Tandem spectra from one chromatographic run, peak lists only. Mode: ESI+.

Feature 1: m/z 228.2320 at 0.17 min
top: 163.039 | mid: 228.232 | low: 50.923, 53.899

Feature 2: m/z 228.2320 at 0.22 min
top: 163.039 | mid: 55.935, 113.964, 228.232 | low: 82.112, 84.977, 115.964, 136.915

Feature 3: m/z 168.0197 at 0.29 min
top: 78.014 | high: 62.990, 79.022, 108.016, 134.956, 138.018, 150.951 | mid: 61.011, 144.988, 152.966

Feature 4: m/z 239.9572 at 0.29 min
top: 61.011, 62.019, 179.954 | high: 109.014, 162.952 | mid: 79.022, 163.959, 180.962, 239.958 | low: 84.960

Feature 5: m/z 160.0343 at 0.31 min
top: 79.022, 80.025, 81.017 | high: 82.021 | mid: 80.021 | low: 61.011, 62.015, 63.998, 65.994, 118.001

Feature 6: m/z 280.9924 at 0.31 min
top: 202.978 | high: 157.027, 220.989 | mid: 159.006 | low: 51.903, 101.003

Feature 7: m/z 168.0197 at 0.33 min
top: 78.014 | high: 62.990, 79.022, 108.016, 134.956, 150.951 | mid: 61.011, 138.018, 144.988, 152.967

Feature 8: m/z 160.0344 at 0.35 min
top: 79.022, 81.017 | high: 80.025, 82.021 | mid: 80.021 | low: 61.011, 63.998, 65.002, 65.994, 118.001

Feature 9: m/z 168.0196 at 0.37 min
top: 78.014 | high: 62.990, 79.022, 108.016, 134.956, 150.951 | mid: 61.011, 138.018, 144.988, 152.966

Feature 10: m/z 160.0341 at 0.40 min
top: 79.022, 81.017 | high: 80.025, 82.021 | mid: 80.021 | low: 61.011, 63.007, 63.998, 65.994, 66.997

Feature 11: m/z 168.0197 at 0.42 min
top: 78.014 | high: 62.991, 79.022, 108.016, 134.956, 150.951 | mid: 61.011, 138.018, 144.988, 152.966

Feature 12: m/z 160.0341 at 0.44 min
top: 79.022, 81.017 | high: 80.025, 82.021 | mid: 80.021 | low: 63.007, 63.998, 65.002, 65.994, 66.997

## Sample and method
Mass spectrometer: LTQ Orbitrap
Preparation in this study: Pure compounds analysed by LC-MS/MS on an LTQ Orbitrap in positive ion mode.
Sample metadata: material: pure plant-isolated natural compound; method: LTQ Orbitrap, positive mode; run type: standard
Study: MSMS-Chooser-[PF078-Stds-01]
Repository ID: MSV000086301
